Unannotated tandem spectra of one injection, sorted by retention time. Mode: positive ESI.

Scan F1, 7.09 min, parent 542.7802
    89.0598 [43]
    119.0534 [98]
    120.0533 [40]
    133.0853 [76]
    145.0671 [47]
    147.0477 [91]
    149.0433 [38]
    163.0773 [88]
    165.0553 [33]
    167.0570 [46]
    177.1120 [100]
    207.1041 [76]
    225.0445 [37]
    251.1293 [49]
    281.0555 [46]
    282.0530 [35]
    299.0623 [96]
    300.0610 [35]
    401.2230 [39]
    541.1852 [52]

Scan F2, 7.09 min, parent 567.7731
    75.0264 [12]
    85.0633 [8]
    89.0593 [19]
    109.0988 [11]
    119.0520 [26]
    133.0853 [16]
    140.0687 [29]
    147.0487 [10]
    149.0431 [10]
    167.1127 [10]
    185.1245 [10]
    187.1515 [8]
    202.1162 [8]
    213.2058 [8]
    269.2458 [50]
    283.2649 [9]
    300.0632 [10]
    311.2921 [10]
    393.2114 [11]
    427.3363 [8]
    428.3497 [11]
    471.3784 [8]
    485.3764 [35]
    486.3859 [23]
    487.3944 [9]
    507.3731 [9]
    565.3721 [19]
    567.7717 [100]

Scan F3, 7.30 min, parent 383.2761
    95.0834 [5]
    98.0628 [7]
    101.0692 [7]
    109.1018 [8]
    119.0877 [6]
    144.0636 [7]
    149.0466 [7]
    159.1109 [4]
    175.1507 [6]
    179.1477 [6]
    201.0889 [6]
    277.1347 [6]
    279.0542 [7]
    282.2235 [6]
    303.2357 [6]
    309.1736 [14]
    310.3079 [7]
    311.2839 [4]
    381.2850 [10]
    381.3360 [9]
    383.2767 [100]

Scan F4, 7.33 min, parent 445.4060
    91.0557 [2]
    95.0870 [4]
    107.0864 [2]
    111.1141 [2]
    113.1313 [3]
    115.0415 [2]
    121.1032 [2]
    123.0759 [3]
    123.1189 [3]
    130.0687 [2]
    131.0735 [3]
    133.1027 [4]
    140.0760 [5]
    145.0190 [2]
    147.1169 [4]
    149.1336 [2]
    159.0804 [3]
    159.1262 [2]
    161.0689 [2]
    161.0993 [2]
    163.1547 [2]
    197.1303 [2]
    297.1839 [2]
    308.2931 [3]
    309.2975 [2]
    311.2942 [100]
    312.2509 [3]
    312.2964 [32]
    313.3010 [3]
    316.2379 [2]
    325.3087 [11]
    326.3221 [5]
    332.2514 [2]
    339.3308 [2]
    393.2157 [2]
    443.3270 [3]

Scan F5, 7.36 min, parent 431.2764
    97.1030 [3]
    100.0490 [3]
    107.0866 [3]
    129.0592 [2]
    163.1458 [3]
    177.1140 [3]
    199.1456 [2]
    213.1569 [2]
    219.2061 [2]
    297.2744 [4]
    300.1890 [2]
    309.2740 [2]
    311.2947 [100]
    312.2990 [31]
    313.2995 [3]
    325.3312 [5]
    326.3363 [3]
    332.1902 [2]
    431.2771 [16]

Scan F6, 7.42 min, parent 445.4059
    95.0867 [3]
    97.0983 [3]
    107.0827 [2]
    109.0635 [3]
    109.0981 [4]
    112.1189 [3]
    119.0848 [6]
    121.1026 [3]
    129.0534 [2]
    132.1014 [3]
    142.0794 [3]
    153.1219 [2]
    165.1278 [3]
    170.0518 [3]
    171.1181 [3]
    186.1325 [2]
    188.0927 [3]
    203.1614 [3]
    219.1850 [3]
    229.1658 [3]
    231.1368 [3]
    255.2305 [3]
    261.2378 [3]
    311.0686 [3]
    311.2932 [100]
    312.2970 [30]
    313.1643 [3]
    313.3046 [2]
    325.3109 [12]
    326.3175 [3]
    339.3270 [4]
    360.0711 [3]
    367.3346 [3]
    426.3784 [4]
    430.3434 [3]
    443.3057 [3]

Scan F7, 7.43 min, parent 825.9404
    89.0586 [14]
    115.0759 [4]
    119.0513 [4]
    131.0687 [3]
    133.0856 [30]
    134.0883 [4]
    144.0768 [4]
    145.0676 [6]
    147.0467 [9]
    163.0775 [11]
    166.0924 [3]
    167.0525 [3]
    175.0969 [4]
    177.1105 [10]
    188.1025 [3]
    189.0920 [8]
    207.1045 [11]
    221.1374 [3]
    223.0620 [3]
    239.0955 [3]
    251.1301 [7]
    283.1733 [4]
    309.2781 [3]
    355.0719 [7]
    356.0742 [3]
    823.4860 [3]
    823.5754 [24]
    824.4109 [100]

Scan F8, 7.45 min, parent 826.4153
    89.0591 [5]
    119.0515 [4]
    133.0856 [9]
    147.0469 [3]
    159.1017 [2]
    163.0781 [3]
    166.0909 [2]
    177.1122 [5]
    189.0943 [2]
    207.1049 [4]
    221.1373 [2]
    251.1292 [3]
    824.4119 [97]
    824.9133 [100]
    826.4128 [23]

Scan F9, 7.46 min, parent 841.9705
    87.0437 [8]
    89.0586 [46]
    115.0747 [18]
    119.0515 [44]
    133.0857 [100]
    134.0900 [8]
    145.0676 [15]
    147.0463 [30]
    148.0485 [7]
    159.1017 [12]
    163.0789 [29]
    167.0547 [13]
    175.0956 [6]
    177.1124 [59]
    187.1129 [7]
    188.1026 [8]
    189.0948 [18]
    190.0958 [6]
    205.1251 [12]
    207.1044 [49]
    209.1069 [6]
    221.1369 [24]
    225.0414 [8]
    233.1199 [11]
    239.1524 [8]
    249.1521 [7]
    251.1321 [24]
    275.1671 [6]
    283.1753 [12]
    295.1571 [8]
    355.0685 [19]
    356.0710 [12]
    357.0664 [8]
    371.0982 [10]
    372.1041 [6]
    373.0840 [10]

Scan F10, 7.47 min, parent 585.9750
    87.0456 [35]
    95.0834 [38]
    119.0522 [49]
    119.0877 [55]
    121.0955 [36]
    133.0867 [87]
    135.1307 [37]
    144.0803 [32]
    147.0621 [40]
    153.0556 [58]
    154.1168 [34]
    155.1048 [55]
    169.1246 [41]
    175.0955 [56]
    177.1151 [50]
    179.0784 [35]
    189.0991 [36]
    193.1214 [58]
    209.0767 [46]
    222.1343 [34]
    222.1818 [33]
    225.1122 [35]
    243.1138 [33]
    250.2512 [33]
    256.2311 [44]
    261.1476 [34]
    283.2611 [100]
    284.2675 [83]
    285.2392 [33]
    293.2148 [36]
    311.2936 [39]
    312.2964 [36]
    317.1619 [33]
    317.1815 [36]
    437.0577 [33]
    452.3051 [32]

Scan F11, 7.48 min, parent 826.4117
    89.0589 [7]
    115.0757 [3]
    119.0527 [6]
    133.0851 [14]
    134.0907 [4]
    145.0672 [4]
    147.0457 [5]
    163.0789 [4]
    165.0603 [4]
    166.0894 [3]
    177.1118 [13]
    189.0928 [5]
    197.1067 [3]
    205.1253 [3]
    207.1041 [9]
    221.1375 [5]
    251.1329 [5]
    283.1753 [3]
    309.2783 [24]
    310.2805 [6]
    327.1986 [3]
    355.0667 [3]
    805.3561 [3]
    823.5555 [4]
    824.0089 [3]
    824.4118 [100]
    824.5682 [3]
    826.4114 [25]

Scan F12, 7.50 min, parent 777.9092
    89.0590 [52]
    115.0748 [19]
    119.0521 [48]
    133.0858 [100]
    134.0894 [11]
    144.0768 [15]
    145.0671 [20]
    147.0470 [53]
    149.0449 [8]
    159.1008 [16]
    163.0783 [36]
    166.0900 [17]
    167.0546 [9]
    177.1117 [62]
    188.1036 [9]
    189.0955 [16]
    207.1046 [42]
    208.1068 [9]
    221.1384 [19]
    225.0433 [8]
    233.1206 [11]
    239.0949 [8]
    251.1317 [30]
    299.0620 [10]
    355.0693 [34]
    356.0712 [11]
    357.0685 [8]
    371.0992 [10]

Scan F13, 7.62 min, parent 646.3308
    89.0592 [71]
    103.0211 [15]
    119.0520 [79]
    133.0858 [100]
    145.0683 [28]
    147.0474 [76]
    149.0446 [28]
    163.0776 [65]
    165.0603 [17]
    167.0557 [43]
    177.1127 [39]
    189.0942 [37]
    207.1046 [81]
    225.0429 [25]
    239.0950 [34]
    251.1312 [37]
    299.0601 [39]
    355.0694 [44]
    356.0711 [19]
    357.0694 [19]
    359.0276 [20]
    643.4393 [17]

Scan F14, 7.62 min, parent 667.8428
    89.0593 [57]
    90.0613 [15]
    119.0517 [70]
    133.0861 [100]
    145.0674 [19]
    147.0469 [58]
    149.0488 [19]
    159.1000 [20]
    163.0781 [52]
    164.0798 [20]
    167.0559 [35]
    177.1125 [37]
    184.0742 [60]
    189.0954 [19]
    195.0511 [26]
    205.1243 [19]
    207.1035 [34]
    239.0960 [21]
    251.1308 [34]
    285.0101 [21]
    295.1551 [20]
    299.0612 [29]
    355.0674 [41]
    665.4315 [25]
    665.5041 [19]

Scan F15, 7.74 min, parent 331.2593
    81.0680 [13]
    91.0536 [12]
    94.0617 [14]
    95.0842 [20]
    97.0992 [9]
    111.1154 [11]
    132.0900 [13]
    149.0588 [12]
    162.0661 [11]
    171.1220 [12]
    174.0719 [15]
    199.1649 [12]
    211.1494 [11]
    234.1467 [13]
    238.2365 [8]
    239.2363 [26]
    256.2649 [34]
    315.1587 [13]
    331.2593 [100]

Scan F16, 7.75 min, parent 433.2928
    91.0522 [5]
    93.0716 [6]
    100.0209 [5]
    106.1118 [6]
    111.1175 [5]
    136.0816 [5]
    137.0963 [5]
    149.0929 [5]
    151.9883 [6]
    156.1334 [7]
    159.1488 [6]
    163.1455 [6]
    189.9957 [6]
    215.1429 [4]
    225.1124 [6]
    227.1203 [4]
    237.1641 [5]
    241.1772 [5]
    249.1562 [5]
    263.1490 [4]
    263.2018 [5]
    311.2961 [10]
    312.2965 [9]
    315.1834 [6]
    339.2977 [6]
    347.2413 [6]
    350.2798 [5]
    387.7457 [6]
    416.3284 [4]
    431.2529 [5]
    433.2918 [100]

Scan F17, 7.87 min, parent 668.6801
    89.0587 [46]
    119.0511 [32]
    131.0695 [9]
    133.0856 [100]
    134.0877 [14]
    144.0762 [13]
    145.0675 [19]
    147.0485 [10]
    166.0917 [18]
    167.0560 [12]
    177.1118 [88]
    178.1158 [13]
    184.0728 [19]
    188.1013 [12]
    189.0936 [14]
    210.1156 [10]
    221.1380 [30]
    239.0928 [9]
    239.1486 [9]
    251.1272 [9]
    283.1743 [30]
    309.1922 [11]
    359.0274 [11]
    391.1926 [10]
    437.2357 [10]
    463.2481 [11]
    525.2843 [10]
    567.2950 [9]
    569.3093 [10]
    613.3424 [10]
    657.3660 [13]

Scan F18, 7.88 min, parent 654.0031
    89.0591 [43]
    102.0668 [10]
    119.0526 [15]
    133.0854 [100]
    144.0757 [28]
    145.0672 [15]
    147.0473 [15]
    166.0897 [13]
    177.1116 [75]
    178.1159 [13]
    188.1054 [12]
    221.1380 [30]
    225.0415 [16]
    239.1486 [10]
    269.2468 [22]
    283.1755 [41]
    355.0714 [10]
    359.0309 [12]
    419.2254 [9]
    525.2856 [14]
    569.3179 [9]
    651.4484 [10]

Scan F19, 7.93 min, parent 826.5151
    77.0059 [12]
    109.1086 [12]
    119.0541 [24]
    133.0878 [27]
    163.1087 [16]
    167.0548 [21]
    171.1381 [100]
    177.1126 [19]
    191.0734 [13]
    207.1025 [27]
    209.1144 [15]
    222.9872 [12]
    225.0422 [14]
    227.2014 [96]
    228.2067 [14]
    239.0935 [17]
    239.2369 [14]
    269.2450 [16]
    270.2530 [17]
    281.2469 [22]
    283.1748 [17]
    299.0611 [21]
    307.2693 [13]
    311.2949 [51]
    337.2104 [12]
    359.0214 [12]
    365.2824 [11]
    397.3304 [11]
    419.3127 [13]
    465.3775 [21]
    782.4889 [14]
    822.5668 [12]
    823.3117 [21]
    823.5415 [24]
    824.3087 [40]
    826.5114 [17]

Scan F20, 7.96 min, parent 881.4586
    89.0592 [38]
    115.0748 [12]
    119.0519 [28]
    133.0855 [100]
    134.0894 [7]
    144.0768 [18]
    145.0674 [14]
    147.0474 [36]
    159.1013 [17]
    163.0781 [26]
    166.0898 [16]
    167.0547 [7]
    175.0956 [8]
    177.1120 [44]
    188.1027 [15]
    189.0941 [22]
    191.0726 [7]
    207.1047 [45]
    208.1068 [7]
    210.1154 [7]
    221.1387 [16]
    233.1196 [14]
    251.1309 [25]
    265.1637 [8]
    283.1764 [7]
    295.1567 [9]
    355.0700 [7]
    359.0288 [11]
    429.0875 [8]
    879.5818 [16]
    881.4570 [13]

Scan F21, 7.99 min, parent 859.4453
    89.0592 [45]
    115.0749 [14]
    119.0519 [35]
    133.0855 [100]
    134.0891 [8]
    144.0774 [21]
    145.0678 [17]
    147.0469 [37]
    159.1010 [16]
    163.0784 [29]
    166.0899 [22]
    175.0965 [12]
    177.1120 [57]
    188.1032 [15]
    189.0940 [19]
    207.1049 [45]
    210.1158 [8]
    221.1384 [15]
    223.0644 [8]
    231.1416 [9]
    233.1201 [12]
    251.1307 [37]
    283.1739 [9]
    295.1567 [12]
    299.0626 [8]
    355.0709 [9]
    359.0292 [14]
    859.4424 [11]

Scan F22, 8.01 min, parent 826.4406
    77.0046 [10]
    87.0424 [15]
    89.0593 [70]
    115.0733 [10]
    119.0520 [71]
    133.0854 [100]
    145.0682 [18]
    147.0467 [53]
    148.0492 [14]
    159.1008 [35]
    163.0777 [74]
    165.0589 [10]
    167.0541 [13]
    175.0981 [17]
    177.1122 [61]
    189.0929 [34]
    195.0519 [10]
    207.1039 [61]
    221.1370 [14]
    223.0645 [15]
    225.0436 [36]
    233.1193 [24]
    239.0948 [20]
    251.1289 [33]
    265.1653 [10]
    281.2473 [12]
    283.1758 [13]
    283.2647 [19]
    295.1541 [11]
    297.0794 [12]
    299.0620 [11]
    355.0660 [20]
    359.0259 [20]
    429.0861 [15]
    795.3806 [16]
    795.8826 [13]

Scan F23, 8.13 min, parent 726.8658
    89.0585 [43]
    115.0757 [14]
    119.0518 [67]
    120.0544 [11]
    133.0857 [100]
    134.0890 [10]
    145.0672 [11]
    147.0466 [49]
    149.0441 [11]
    159.1015 [14]
    163.0782 [49]
    165.0590 [12]
    167.0542 [26]
    177.1123 [33]
    178.1142 [12]
    189.0944 [17]
    207.1048 [60]
    208.1079 [11]
    221.1359 [10]
    223.0653 [11]
    225.0449 [17]
    233.1197 [12]
    239.0957 [24]
    251.1303 [27]
    283.1743 [12]
    283.2628 [13]
    299.0613 [11]
    355.0684 [16]
    359.0286 [28]

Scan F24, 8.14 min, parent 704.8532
    89.0593 [62]
    115.0745 [19]
    119.0521 [67]
    133.0859 [100]
    145.0674 [17]
    147.0471 [71]
    149.0458 [20]
    159.1007 [16]
    163.0781 [41]
    167.0555 [38]
    177.1116 [27]
    189.0948 [21]
    207.1037 [60]
    223.0632 [19]
    225.0423 [14]
    233.1213 [13]
    239.0952 [30]
    251.1316 [40]
    299.0638 [24]
    341.0220 [13]
    355.0710 [30]
    359.0300 [22]
    360.0273 [16]
    429.0879 [14]

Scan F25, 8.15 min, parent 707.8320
    89.0591 [7]
    119.0519 [8]
    133.0848 [10]
    144.0798 [3]
    145.0672 [4]
    147.0465 [6]
    163.0794 [4]
    167.0555 [6]
    177.1118 [7]
    189.0946 [4]
    207.1050 [4]
    221.0845 [3]
    221.1394 [3]
    239.0947 [5]
    251.1296 [3]
    255.2338 [3]
    283.1727 [3]
    283.2614 [10]
    299.0601 [3]
    309.2776 [4]
    355.0687 [2]
    375.2007 [3]
    705.4520 [4]
    707.8312 [100]

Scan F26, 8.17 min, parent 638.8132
    89.0592 [48]
    119.0520 [100]
    120.0526 [16]
    133.0860 [88]
    145.0690 [23]
    147.0477 [53]
    149.0445 [18]
    163.0784 [49]
    165.0582 [14]
    167.0556 [53]
    177.1120 [23]
    189.0943 [20]
    207.1047 [59]
    225.0436 [20]
    239.0956 [32]
    251.1318 [28]
    299.0614 [14]
    341.0178 [12]
    355.0694 [21]
    359.0275 [25]
    467.1040 [13]

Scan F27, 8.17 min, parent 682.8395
    89.0588 [54]
    119.0513 [100]
    121.0316 [18]
    133.0852 [60]
    145.0658 [23]
    147.0470 [85]
    163.0784 [56]
    167.0548 [60]
    177.1131 [54]
    189.0960 [40]
    207.1055 [76]
    223.0674 [20]
    225.0422 [29]
    251.1302 [48]
    255.2317 [20]
    283.2638 [45]
    299.0621 [26]
    311.2943 [18]
    355.0727 [42]
    359.0271 [36]
    360.0275 [20]
    551.3279 [18]
    680.4704 [20]

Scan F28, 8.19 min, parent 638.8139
    89.0591 [39]
    119.0517 [100]
    133.0853 [65]
    145.0684 [16]
    147.0468 [56]
    163.0780 [50]
    167.0543 [40]
    177.1114 [22]
    189.0956 [21]
    207.1050 [54]
    225.0425 [27]
    239.0940 [28]
    251.0596 [11]
    251.1306 [15]
    295.1579 [11]
    299.0608 [18]
    341.0177 [13]
    355.0678 [14]
    359.0276 [32]
    429.0855 [17]

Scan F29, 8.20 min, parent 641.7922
    89.0589 [10]
    119.0515 [10]
    125.0947 [4]
    133.0868 [10]
    147.0481 [6]
    163.0788 [4]
    167.0575 [9]
    168.0560 [4]
    171.0990 [6]
    189.1122 [11]
    207.1034 [4]
    227.1280 [11]
    239.0956 [6]
    245.1383 [4]
    313.2746 [5]
    317.1727 [5]
    347.2173 [5]
    369.2299 [8]
    387.2357 [5]
    455.3700 [4]
    456.3800 [5]
    483.3688 [7]
    639.4440 [5]
    641.7916 [100]

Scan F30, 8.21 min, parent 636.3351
    77.0049 [19]
    89.0590 [44]
    115.0750 [16]
    117.0359 [18]
    119.0515 [71]
    121.0999 [15]
    131.0702 [17]
    133.0846 [100]
    145.0678 [40]
    147.0479 [45]
    159.1019 [15]
    163.0791 [32]
    167.0569 [68]
    177.1107 [30]
    189.0928 [30]
    195.0491 [35]
    207.1052 [98]
    225.0425 [22]
    234.1309 [15]
    239.0952 [42]
    251.1307 [23]
    255.2319 [51]
    283.2629 [23]
    295.2636 [28]
    299.0608 [48]
    355.0710 [22]
    359.0276 [37]
    393.2068 [19]
    509.2050 [18]
    632.9182 [15]
    633.4376 [52]
    634.4360 [27]

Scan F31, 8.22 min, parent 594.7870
    89.0588 [51]
    103.0235 [23]
    119.0172 [20]
    119.0516 [100]
    120.0534 [20]
    133.0850 [48]
    147.0470 [87]
    149.0467 [36]
    163.0776 [86]
    164.0799 [19]
    167.0550 [94]
    168.0543 [24]
    177.1140 [19]
    189.0939 [22]
    191.0705 [18]
    207.1037 [53]
    223.0659 [25]
    225.0437 [44]
    239.0906 [21]
    251.1307 [21]
    299.0588 [26]
    359.0298 [46]
    429.0858 [18]

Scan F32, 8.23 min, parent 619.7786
    133.0874 [11]
    147.0487 [8]
    167.0557 [22]
    207.1020 [9]
    225.0473 [7]
    269.9394 [7]
    283.2617 [18]
    289.9409 [9]
    299.0610 [7]
    313.2716 [7]
    329.9575 [9]
    333.9501 [8]
    393.9706 [7]
    455.9863 [9]
    475.9958 [12]
    477.9921 [27]
    540.0071 [48]
    558.0203 [7]
    617.4351 [24]
    617.4853 [8]
    617.5316 [7]
    619.7780 [100]

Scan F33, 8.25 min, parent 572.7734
    89.0573 [19]
    95.0123 [18]
    119.0524 [66]
    133.0874 [24]
    137.0992 [25]
    147.0495 [42]
    148.0416 [17]
    149.0424 [26]
    161.0965 [18]
    163.0764 [23]
    167.0572 [32]
    189.0896 [21]
    207.1029 [55]
    225.0450 [37]
    239.0929 [19]
    251.1329 [30]
    263.1597 [100]
    299.0608 [19]
    317.1726 [57]
    356.0735 [18]
    413.2746 [17]
    509.2046 [17]

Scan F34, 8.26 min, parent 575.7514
    139.1088 [8]
    147.0450 [15]
    166.0989 [10]
    167.0532 [8]
    207.1069 [11]
    263.1628 [23]
    264.1660 [9]
    270.3080 [8]
    272.1741 [8]
    283.2654 [19]
    306.1588 [8]
    317.1717 [17]
    318.1729 [15]
    362.2013 [8]
    429.3107 [8]
    572.4280 [10]
    573.3938 [11]
    575.7513 [100]

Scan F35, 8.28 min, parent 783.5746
    189.0163 [2]
    281.1734 [5]
    281.2455 [3]
    301.1401 [5]
    309.2784 [11]
    310.2830 [4]
    393.2971 [100]
    394.3001 [24]
    395.3051 [4]
    413.2664 [53]
    414.2689 [15]
    415.2730 [2]

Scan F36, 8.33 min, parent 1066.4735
    87.0425 [8]
    89.0584 [33]
    115.0739 [25]
    119.0521 [55]
    120.0530 [11]
    133.0858 [100]
    145.0683 [19]
    147.0472 [50]
    159.1018 [19]
    163.0782 [58]
    165.0574 [8]
    167.0553 [7]
    177.1127 [40]
    189.0940 [21]
    191.0729 [16]
    207.1045 [76]
    208.1061 [8]
    221.1378 [19]
    231.1414 [10]
    233.1183 [20]
    239.0918 [9]
    249.1487 [8]
    251.1310 [41]
    252.1354 [7]
    265.1671 [10]
    283.2622 [7]
    295.1579 [15]
    299.0605 [14]
    339.1825 [13]
    355.0716 [23]
    371.1049 [10]
    429.0875 [8]
    471.2604 [14]
    513.3069 [39]
    514.3084 [10]
    1066.4692 [28]

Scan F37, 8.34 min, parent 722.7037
    89.0593 [43]
    117.0902 [11]
    133.0852 [86]
    144.0752 [21]
    145.0666 [16]
    147.0461 [14]
    163.0757 [13]
    166.0899 [18]
    167.0565 [15]
    177.1111 [100]
    188.1039 [29]
    207.1031 [15]
    221.1385 [35]
    225.0420 [11]
    227.1261 [15]
    239.0934 [13]
    239.1488 [17]
    283.1739 [37]
    283.2631 [26]
    297.2775 [19]
    299.0640 [15]
    453.2451 [12]
    463.2499 [14]
    479.2427 [11]
    551.3165 [12]
    569.3118 [12]
    613.3430 [12]
    685.4294 [18]
    701.3890 [11]
    719.4877 [12]
    720.4917 [14]

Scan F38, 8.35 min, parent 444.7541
    79.0586 [49]
    91.0549 [68]
    95.0851 [61]
    96.0907 [37]
    97.0662 [41]
    97.1017 [47]
    105.0687 [57]
    107.0845 [100]
    108.0860 [61]
    109.0779 [36]
    120.0544 [44]
    121.0634 [54]
    121.0990 [36]
    125.0943 [43]
    135.1049 [39]
    136.1278 [39]
    139.0664 [39]
    145.1698 [37]
    149.0961 [36]
    149.1357 [36]
    177.1236 [61]
    187.1118 [38]
    189.1098 [36]
    189.1317 [53]
    207.1687 [42]
    213.1736 [37]
    215.1670 [41]
    218.1981 [37]
    243.1714 [77]
    257.1900 [37]
    261.1837 [52]
    289.2634 [40]
    297.1352 [37]
    303.2677 [60]
    408.3639 [38]
    428.3661 [39]

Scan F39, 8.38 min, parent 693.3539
    89.0592 [54]
    119.0511 [16]
    133.0859 [98]
    134.0882 [16]
    144.0770 [40]
    145.0685 [18]
    163.0774 [14]
    166.0897 [33]
    167.0569 [26]
    175.0982 [13]
    177.1123 [100]
    178.1142 [17]
    188.1024 [14]
    207.1030 [22]
    221.1378 [41]
    255.2344 [25]
    269.2490 [13]
    283.1749 [27]
    283.2607 [20]
    287.1452 [15]
    299.0621 [20]
    309.2778 [66]
    310.2825 [17]
    327.2047 [16]
    331.1733 [14]
    435.2241 [14]
    569.3125 [15]
    689.5150 [19]
    690.5181 [65]
    691.4748 [35]
    691.5141 [43]

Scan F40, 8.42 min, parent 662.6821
    89.0586 [23]
    119.0519 [7]
    133.0854 [64]
    134.0906 [8]
    144.0774 [14]
    147.0457 [8]
    163.0801 [8]
    166.0932 [11]
    167.0559 [13]
    177.1120 [32]
    188.1015 [12]
    221.1372 [28]
    239.0942 [7]
    239.1481 [8]
    283.1750 [10]
    283.2617 [15]
    299.0608 [10]
    359.0244 [7]
    391.1920 [8]
    439.2051 [38]
    495.2644 [100]
    496.2673 [36]
    523.2667 [8]
    551.3291 [77]
    552.3334 [27]
    607.3889 [41]
    608.3948 [17]

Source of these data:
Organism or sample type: Homo sapiens
Mass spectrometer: maXis
Clinical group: transplant recipients, chronic illness
Extract: methanol 100%
Material: hand skin swab
Time: clinic visit
Method: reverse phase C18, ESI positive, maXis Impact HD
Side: Left
Treatment: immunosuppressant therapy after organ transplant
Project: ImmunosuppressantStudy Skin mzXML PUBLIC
